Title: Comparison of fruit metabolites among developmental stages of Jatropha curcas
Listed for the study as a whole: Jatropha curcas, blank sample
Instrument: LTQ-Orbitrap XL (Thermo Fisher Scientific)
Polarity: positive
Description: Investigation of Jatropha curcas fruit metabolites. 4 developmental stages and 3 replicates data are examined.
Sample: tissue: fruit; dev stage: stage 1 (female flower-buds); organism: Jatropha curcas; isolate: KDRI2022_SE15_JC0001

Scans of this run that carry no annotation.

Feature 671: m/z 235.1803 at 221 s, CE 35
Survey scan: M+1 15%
[86.0334=100;87.0616=5;166.0442=13]

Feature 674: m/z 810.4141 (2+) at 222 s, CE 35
[666.0596=13;680.0960=48;681.1550=11;722.6312=12;727.8311=5;736.6275=100;737.5670=15;788.1279=14;789.1298=4;793.2936=5;801.7872=12;994.4141=5;1065.4202=7;1164.4974=18;1165.5413=10;1221.5394=8;1222.5996=5]

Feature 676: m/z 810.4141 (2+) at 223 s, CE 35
[456.1816=4;666.1176=25;667.1205=5;679.8393=40;680.6087=57;722.6829=20;727.7849=5;736.4356=97;737.1230=100;787.9023=20;788.6714=14;793.6404=12;801.3414=7;801.9883=46;994.4053=6;1065.3872=15;1066.3752=6;1164.4885=30;1165.4817=19;1166.4861=8;1221.4514=12;1222.5017=9]

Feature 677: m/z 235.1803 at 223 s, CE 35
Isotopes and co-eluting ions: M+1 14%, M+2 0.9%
[86.0209=100;87.0612=6;166.0407=13]

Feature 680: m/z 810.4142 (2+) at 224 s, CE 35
[308.1554=5;665.8480=14;666.5478=10;679.8411=51;680.6147=46;722.6472=22;727.7292=6;736.2838=89;737.0880=100;787.8493=15;788.6025=15;793.2606=9;794.0555=5;801.8215=25;994.4317=6;1065.4469=14;1066.4702=6;1164.4608=29;1165.5459=22;1166.5557=5;1221.4176=14;1222.4637=8]

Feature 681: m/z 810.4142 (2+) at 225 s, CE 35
[308.1887=4;666.0607=20;680.0872=63;681.0366=15;722.5825=15;723.5179=4;736.2899=75;737.1142=100;787.9116=15;788.5750=10;793.0801=7;793.9048=4;801.8242=39;802.5322=10;994.3460=6;1065.4072=12;1066.4590=7;1164.4705=28;1165.5680=15;1166.4705=6;1221.4829=12;1222.5616=6]

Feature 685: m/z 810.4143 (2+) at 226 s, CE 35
[666.1075=25;680.0535=88;681.0982=21;722.6442=22;723.5280=5;727.9061=8;736.2902=100;736.9036=78;737.6163=32;787.8041=17;788.5262=23;792.9191=8;793.7076=7;801.7219=23;994.3826=8;1065.4116=14;1066.4104=7;1164.4586=31;1165.5027=20;1166.4867=6;1221.5339=14;1222.4659=8]

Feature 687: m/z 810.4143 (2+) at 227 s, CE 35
[666.0644=17;666.9297=7;679.8696=40;680.5287=58;681.5491=7;722.7109=19;736.3765=100;737.0510=89;738.0368=7;787.8343=14;788.5348=15;793.2289=8;793.9750=6;801.8072=40;802.4986=9;994.4312=6;1065.4288=11;1066.4963=8;1164.5054=33;1165.5101=15;1221.4957=11;1222.5216=8]

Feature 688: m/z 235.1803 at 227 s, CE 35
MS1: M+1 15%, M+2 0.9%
[86.0367=100;166.0983=12]

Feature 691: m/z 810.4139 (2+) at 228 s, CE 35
[665.8069=8;666.5772=7;679.7842=26;680.6046=36;722.6442=13;736.5782=100;737.5615=19;787.7961=10;788.5381=10;793.4744=5;801.7010=12;994.4553=4;1065.4528=9;1066.4691=5;1164.4797=19;1165.4872=12;1221.4919=8;1222.5264=5]

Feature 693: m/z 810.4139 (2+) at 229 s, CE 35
[666.0898=11;679.5954=4;680.2802=48;722.6016=11;736.5761=100;737.5745=27;788.0285=15;793.6113=7;801.9022=36;994.4252=4;1065.3718=8;1066.4031=5;1164.4232=16;1165.4874=12;1221.4946=8;1222.4384=5]

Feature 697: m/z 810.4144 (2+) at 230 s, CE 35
[666.0694=13;680.0166=50;681.0698=11;722.6653=12;727.9499=5;736.5567=100;737.5901=19;787.8513=10;788.6495=9;793.1447=5;801.7518=13;994.3767=4;1065.4698=7;1066.4468=4;1164.4363=20;1165.4878=11;1166.4818=5;1221.5305=8;1222.5116=5]

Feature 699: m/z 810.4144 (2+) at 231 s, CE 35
[665.7985=7;666.6358=5;680.0605=49;681.1190=8;722.6146=15;736.5764=100;737.5530=23;788.1274=11;789.2005=4;793.2507=5;801.7728=25;802.6202=9;1065.3542=7;1066.5098=5;1164.4067=17;1165.4910=11;1166.5242=4;1221.5000=8;1222.4867=5]

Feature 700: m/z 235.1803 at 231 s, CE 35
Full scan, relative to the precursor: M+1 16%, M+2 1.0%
[86.0615=100;87.0738=5;166.0736=11]

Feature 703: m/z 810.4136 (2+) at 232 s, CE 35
[308.1727=5;666.0891=23;666.9796=5;679.8401=49;680.6734=49;722.4633=16;723.2211=9;727.6707=6;736.3358=100;737.0822=88;738.0173=5;787.8155=12;788.5114=17;793.5735=12;802.0587=17;1065.4144=14;1066.4634=8;1164.4528=31;1165.4917=20;1166.6060=7;1221.5298=15;1222.5492=9]

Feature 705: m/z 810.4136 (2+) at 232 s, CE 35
[665.8053=12;666.5341=16;679.8246=42;680.4971=52;681.5070=7;722.5848=20;736.2941=93;737.0510=100;738.1112=10;787.8960=14;788.5677=17;793.7839=11;801.4775=14;802.2469=39;994.3237=7;1065.3458=13;1066.4700=8;1164.4569=27;1165.4988=18;1166.4922=7;1221.5044=12;1222.5215=9]

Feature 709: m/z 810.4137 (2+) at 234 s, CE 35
[665.8919=9;666.6033=7;680.0396=51;681.0395=11;722.6263=13;728.1442=5;736.5563=100;737.5176=19;787.8059=9;788.5714=11;793.5170=7;801.7629=15;994.4558=5;1065.4795=9;1164.4885=19;1165.4504=12;1166.4990=4;1221.5322=8;1222.4807=4]

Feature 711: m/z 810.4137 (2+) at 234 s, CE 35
[665.8625=11;666.5745=12;680.0698=72;680.9017=13;681.5845=7;722.6577=20;736.3752=92;737.1259=100;787.8250=13;788.5112=18;793.1526=8;794.0999=5;801.4092=8;802.0363=39;994.4233=7;1065.4767=12;1066.4713=5;1164.4067=30;1165.4376=19;1166.4885=6;1221.5270=12;1222.5374=6]

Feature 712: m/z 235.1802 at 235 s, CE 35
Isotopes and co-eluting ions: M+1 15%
[86.0452=100;87.1094=6;166.1207=12]

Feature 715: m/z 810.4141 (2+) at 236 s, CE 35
[665.8849=8;666.4905=6;680.0867=47;681.0066=10;722.5690=12;736.6027=100;737.5895=14;788.0678=16;789.0373=4;793.5220=4;801.7438=11;1065.4344=8;1066.3893=4;1164.4297=20;1165.5450=12;1221.4840=9;1222.6007=4]

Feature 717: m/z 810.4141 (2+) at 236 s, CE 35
[456.2049=4;666.0984=21;680.0683=72;681.0585=18;722.3012=8;723.0397=16;736.3450=80;736.9845=100;738.0400=8;788.0700=26;789.0817=8;793.5263=10;801.8470=46;802.7286=6;994.3918=7;1065.5386=14;1066.5247=6;1164.4982=26;1165.4532=15;1166.4780=6;1221.4399=11;1222.5215=9]

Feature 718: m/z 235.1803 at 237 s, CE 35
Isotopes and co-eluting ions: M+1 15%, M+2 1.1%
[86.0386=100;87.0571=6;166.0609=12]

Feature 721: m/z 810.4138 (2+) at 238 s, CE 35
[308.2841=5;665.9097=12;666.5817=10;680.0260=78;681.0331=15;722.3676=12;723.1400=14;736.3650=100;737.0418=81;737.9020=9;788.0845=19;793.1932=11;794.0023=5;801.7703=21;994.3875=7;1065.4797=12;1066.4983=6;1164.4023=28;1165.4900=18;1166.5271=8;1221.5248=12;1222.4868=8]

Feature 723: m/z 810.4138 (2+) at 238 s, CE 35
[666.1063=21;680.0995=81;680.9307=14;681.5508=6;722.3677=12;723.0764=13;736.3522=88;737.0862=100;738.0193=11;788.1187=22;788.8323=6;793.2308=8;801.3577=8;802.0598=42;994.4079=8;1065.4668=14;1066.5007=6;1164.4382=34;1165.5592=20;1166.5382=7;1221.4666=13;1222.5940=8]

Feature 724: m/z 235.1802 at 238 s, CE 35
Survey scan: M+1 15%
[86.0545=100;87.0578=6;166.0620=10]

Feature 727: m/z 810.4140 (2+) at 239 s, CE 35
[666.0861=22;679.7930=48;680.4984=50;681.4476=5;722.3644=14;723.0444=17;727.8095=6;736.3785=100;737.0746=95;738.0649=8;788.0754=27;793.1292=10;794.1642=8;801.9797=21;994.4529=6;1065.4291=14;1066.4690=7;1164.3693=29;1165.4399=22;1166.5315=7;1221.4507=13;1222.5830=8]

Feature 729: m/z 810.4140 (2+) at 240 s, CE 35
[666.0446=19;666.9715=5;679.7516=43;680.6083=48;722.3544=9;723.1587=12;736.3024=74;737.0811=100;788.1665=25;793.3386=8;801.9675=60;994.3497=6;1065.4546=14;1066.4308=9;1164.4526=28;1165.5513=13;1166.5463=5;1221.4784=12;1222.5536=7;1223.5613=4]

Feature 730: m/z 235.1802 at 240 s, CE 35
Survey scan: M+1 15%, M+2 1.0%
[86.0539=100;87.0711=5;166.0772=11]

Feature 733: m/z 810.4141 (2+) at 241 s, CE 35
[665.8172=7;666.4922=9;679.8942=30;680.5287=24;722.6232=12;736.5919=100;737.6203=17;787.7626=8;788.3936=7;793.3739=8;801.9252=14;1065.3848=7;1066.4579=5;1164.4304=18;1165.4336=12;1221.5552=8;1222.4590=5]

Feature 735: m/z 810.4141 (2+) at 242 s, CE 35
[666.0709=20;667.0462=6;680.0426=77;681.0707=16;722.2877=9;723.0673=17;727.7786=5;736.3871=100;737.0391=94;738.0488=12;788.0751=26;788.9724=5;793.6199=9;801.8882=54;994.4078=8;1065.4615=12;1066.4529=8;1164.4468=30;1165.4829=19;1166.5613=7;1221.5188=12;1222.5510=9]

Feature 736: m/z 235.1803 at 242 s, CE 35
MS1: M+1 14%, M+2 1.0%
[86.0216=100;87.0185=5;166.0607=12]

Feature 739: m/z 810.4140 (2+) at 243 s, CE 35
[666.0131=13;679.8602=34;680.6302=26;722.6064=11;736.5775=100;737.5295=22;788.1627=15;793.6174=5;801.7216=14;994.4277=5;1065.4724=8;1164.4998=18;1165.4993=13;1166.5980=4;1221.6190=8;1222.5682=5]

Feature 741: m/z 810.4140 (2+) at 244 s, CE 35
[665.8023=6;666.5469=7;680.0733=44;681.0383=11;722.6976=9;736.6432=100;737.6044=19;788.0892=15;793.1725=6;801.8096=26;802.5170=7;1065.4558=6;1164.4639=20;1165.4655=12;1221.5181=7]

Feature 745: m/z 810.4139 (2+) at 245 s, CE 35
[665.8969=14;666.5391=8;680.0228=85;680.9142=16;722.4036=12;723.0662=13;736.2850=82;737.0311=100;738.1461=9;787.8960=14;788.6986=14;793.1609=11;801.3550=8;801.9954=19;994.3550=6;1065.3856=13;1066.5564=9;1164.4413=32;1165.5195=19;1166.5092=8;1221.4613=12;1222.5433=10]

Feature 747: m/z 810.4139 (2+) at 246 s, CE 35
[665.8539=8;666.6215=6;679.8006=26;680.5602=32;722.5777=12;736.5601=100;737.5336=21;788.0486=16;793.1655=5;801.7791=27;802.5744=6;994.4206=4;1065.4440=9;1066.4819=6;1164.4009=15;1165.4484=12;1166.5348=4;1221.4866=7;1222.5089=5]

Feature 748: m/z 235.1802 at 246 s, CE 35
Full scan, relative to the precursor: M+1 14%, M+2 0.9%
[86.0637=100;87.0854=6;166.0667=10]

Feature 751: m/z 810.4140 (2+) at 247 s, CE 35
[665.9901=12;666.9986=4;679.8747=30;680.5541=24;722.6452=12;727.9752=5;736.5731=100;737.5722=19;787.8514=7;788.5938=10;793.1389=7;794.0168=4;801.4217=4;802.1074=10;1065.5092=8;1164.4410=20;1165.4573=13;1166.4714=4;1221.4811=8;1222.5402=6]

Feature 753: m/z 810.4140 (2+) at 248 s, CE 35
[666.0656=12;680.0677=47;681.0284=10;722.7023=12;736.6041=100;737.4739=14;738.1058=7;788.0843=14;793.4448=6;801.7785=26;802.4601=8;994.3936=4;1065.4490=7;1164.4874=20;1165.5015=12;1221.5049=6;1222.4860=5]

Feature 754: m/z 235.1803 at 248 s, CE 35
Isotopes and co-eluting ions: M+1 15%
[86.0625=100;87.0419=7;166.0228=12]

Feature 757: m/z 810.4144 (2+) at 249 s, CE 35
[666.1225=13;679.8141=27;680.4800=29;722.6440=14;736.6130=100;737.5480=14;788.0491=15;788.9710=5;793.1832=7;801.7518=12;1065.4003=9;1066.3962=5;1164.5515=20;1165.5027=11;1166.4626=4;1221.5305=8;1222.5127=5]

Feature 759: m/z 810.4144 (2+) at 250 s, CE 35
[666.0872=19;680.0552=81;681.0606=14;722.3605=8;723.0153=11;727.6003=6;736.3898=100;737.0525=86;738.0300=14;788.0680=21;789.0497=7;793.5481=9;801.7908=45;802.7076=12;994.4483=7;1065.3977=11;1066.4832=6;1164.4255=30;1165.4388=17;1166.5598=6;1221.5051=10;1222.4941=7]

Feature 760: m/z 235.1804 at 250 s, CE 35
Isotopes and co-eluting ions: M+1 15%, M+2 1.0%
[86.0680=100;87.0938=7;166.0772=10]

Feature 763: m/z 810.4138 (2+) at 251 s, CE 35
[665.8497=9;666.6651=8;679.8208=25;680.5356=30;722.3959=6;723.1085=7;736.6173=100;737.6629=17;788.0546=15;793.7859=6;801.8784=15;994.4273=4;1065.4678=8;1164.5031=18;1165.5903=11;1221.4487=8;1222.5317=6]

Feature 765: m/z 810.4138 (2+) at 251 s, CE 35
[665.9454=16;666.6630=14;679.7838=43;680.5325=51;722.3190=15;723.1072=12;736.3932=100;737.0527=100;737.8859=11;788.0745=27;789.1545=7;793.6147=8;801.7910=43;802.4905=15;994.4211=6;1065.4629=17;1066.4146=9;1164.4817=34;1165.5215=17;1166.4843=7;1221.4690=16;1222.5491=10]

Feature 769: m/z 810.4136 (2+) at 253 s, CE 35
[666.0115=19;666.9211=6;680.0732=83;681.1479=12;722.3710=11;723.0593=13;727.6760=7;736.3716=100;737.1199=91;788.0744=25;789.0305=6;793.2361=5;794.0898=10;801.8524=24;994.5063=7;1065.3954=11;1066.4417=8;1164.4996=31;1165.5034=16;1166.4446=6;1221.4727=11;1222.5552=8]

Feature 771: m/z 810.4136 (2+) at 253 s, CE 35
[665.7527=5;666.3677=6;680.0573=52;681.0784=10;722.7038=12;736.5740=100;737.5207=20;788.0656=16;789.1376=5;793.3471=5;794.2647=4;801.8126=27;802.5115=8;994.4021=4;1065.4316=8;1066.4390=4;1164.4924=17;1165.4578=9;1166.4963=4;1221.5125=7;1222.5090=5]

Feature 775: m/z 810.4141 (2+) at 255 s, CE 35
[666.0833=15;680.0363=50;681.1017=11;722.6241=15;736.5672=100;737.5371=21;787.8058=10;788.5396=10;793.5057=8;801.7416=14;1065.4888=10;1164.4679=19;1165.4653=10;1166.4419=4;1221.5811=7;1222.5713=6]

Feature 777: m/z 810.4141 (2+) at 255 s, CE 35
[666.1064=11;680.0488=44;681.0151=11;722.4647=6;723.1799=7;736.6197=100;737.4684=12;738.1132=6;788.0966=13;789.0976=4;793.5222=6;801.8443=27;802.5947=5;1065.4260=7;1164.4995=19;1165.5597=11;1166.5358=5;1221.5181=7]

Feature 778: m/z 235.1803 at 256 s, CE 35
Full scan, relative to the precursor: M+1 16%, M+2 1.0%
[86.0709=100;166.1115=13]

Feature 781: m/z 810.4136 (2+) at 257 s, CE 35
[666.0273=23;679.8350=53;680.5855=46;681.6414=6;722.6453=24;727.6404=5;736.3271=96;737.1051=100;788.1057=27;788.9521=8;793.1105=12;793.9014=6;801.8124=26;994.4196=7;995.3854=5;1065.4427=13;1066.5089=8;1164.4441=29;1165.4458=21;1166.5356=8;1221.5139=15;1222.4828=10]

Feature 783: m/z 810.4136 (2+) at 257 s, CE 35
[665.8546=12;666.5626=13;679.8491=51;680.6163=48;722.6645=24;723.6104=6;736.3500=96;737.0793=100;738.0781=8;788.0997=31;789.1242=6;793.1505=9;794.1093=7;801.9536=54;994.3894=7;1065.4253=16;1066.4507=8;1164.4185=31;1165.5165=20;1166.5708=7;1221.5317=13;1222.5505=9]

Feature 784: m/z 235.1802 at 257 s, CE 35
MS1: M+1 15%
[86.0112=100;87.0471=6;166.0985=12]

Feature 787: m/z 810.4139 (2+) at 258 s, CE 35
[665.9310=8;666.5528=8;680.0532=52;681.0883=11;722.6465=11;736.6028=100;737.5030=14;788.1093=14;793.6303=7;802.0355=12;1065.5286=7;1164.4279=19;1165.5554=12;1166.4888=4;1221.7316=8]

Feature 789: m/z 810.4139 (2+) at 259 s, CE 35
[308.2748=5;666.1298=23;680.1304=76;681.1157=13;722.5837=22;728.5269=5;736.2881=86;737.0471=100;738.0475=7;788.0854=19;789.0780=6;793.1287=7;801.3208=7;801.9836=46;994.4014=7;1065.4929=12;1066.4497=8;1164.4558=29;1165.5232=18;1166.5259=7;1221.4822=11;1222.4921=8]

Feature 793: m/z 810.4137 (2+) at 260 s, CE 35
[666.1349=13;680.0572=51;681.0378=9;722.3957=6;723.1024=9;736.5811=100;737.4843=16;788.0546=15;793.6134=6;801.7839=15;1065.5280=7;1066.4590=5;1164.4006=17;1165.5190=11;1221.5200=8;1222.5474=5]

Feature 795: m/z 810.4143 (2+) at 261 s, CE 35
[665.8627=7;666.5992=5;679.7987=22;680.5303=27;722.6834=10;736.6026=100;737.4913=12;787.7917=7;788.5705=11;793.1661=5;802.0054=30;1065.4484=8;1066.4652=5;1164.4513=14;1165.4805=11;1221.4524=7;1222.5259=4]

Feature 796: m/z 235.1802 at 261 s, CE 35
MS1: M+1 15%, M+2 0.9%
[86.0235=100;87.0573=6;166.0940=11]

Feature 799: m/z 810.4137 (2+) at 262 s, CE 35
[308.2780=6;666.0822=20;667.0617=6;680.0655=82;681.0613=18;722.4376=13;723.1796=12;736.3865=100;737.0534=89;737.9813=8;788.1312=26;789.1086=6;793.5064=12;801.7756=24;994.4059=5;1065.4043=12;1066.4392=7;1164.4087=29;1165.5052=19;1166.5699=7;1221.5322=12;1222.5156=10]

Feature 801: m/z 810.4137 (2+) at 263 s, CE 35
[666.0123=13;680.0853=47;680.9183=9;722.3797=4;722.9882=7;736.6047=100;737.6255=20;788.0833=17;789.0961=4;793.5343=6;801.4389=4;802.0687=28;1065.4241=8;1066.4705=6;1164.4744=18;1165.5139=11;1166.5205=5;1221.5538=5;1222.5016=5]

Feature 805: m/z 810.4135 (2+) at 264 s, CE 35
[308.1465=6;666.1492=23;679.8285=46;680.4577=42;681.4747=5;722.6221=19;736.3806=100;737.0617=76;738.0486=7;788.0385=24;788.9337=6;793.1459=7;793.7827=6;801.7786=19;994.4192=7;1065.4281=12;1066.4941=6;1164.4558=32;1165.5078=20;1166.4912=7;1221.5348=12;1222.6069=6]
